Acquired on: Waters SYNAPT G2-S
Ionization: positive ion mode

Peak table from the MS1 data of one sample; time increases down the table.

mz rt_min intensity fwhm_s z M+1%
226.143 4.64 8.0e2 4 - -
266.136 4.64 4.8e2 3 - -
406.186 4.66 6.8e2 4 - -
121.019 4.69 1.2e3 121 - -
285.076 4.69 8.0e2 5 - -
250.956 4.69 7.3e2 118 - -
150.091 4.69 7.1e2 5 - -
258.963 4.69 3.4e2 15 - -
226.925 4.69 3.2e2 46 - -
163.041 4.71 9.1e2 51 - -
208.981 4.71 9.0e2 106 - -
232.181 4.71 4.4e2 4 - -
172.933 4.71 3.5e2 23 - -
445.113 4.72 3.3e3 5 1 24
269.081 4.72 1.7e3 6 - -
146.031 4.72 4.8e2 19 - -
200.128 4.74 3.0e3 5 1 10
284.118 4.74 6.9e2 5 - -
125.096 4.74 5.1e2 5 - -
270.092 4.74 4.8e2 5 - -
226.103 4.74 4.7e2 4 - -
206.917 4.74 3.9e2 37 - -
238.075 4.74 3.8e2 5 - -
137.988 4.76 8.6e2 153 - -
451.122 4.76 5.0e2 4 - -
302.128 4.76 4.2e2 5 - -
275.091 4.76 3.8e2 8 - -
158.003 4.78 3.1e3 164 - -
192.048 4.78 1.6e3 5 - -
144.992 4.78 8.4e2 72 - -
143.040 4.79 7.5e2 67 - -
195.912 4.79 4.2e2 22 - -
304.904 4.79 3.8e2 7 - -
253.155 4.81 1.5e3 6 1 23
271.076 4.81 1.2e3 6 - -
239.060 4.81 8.6e2 4 - -
285.103 4.81 7.5e2 4 - -
243.081 4.81 4.8e2 7 - -
177.009 4.81 4.5e2 13 - -
225.070 4.81 3.4e2 6 - -
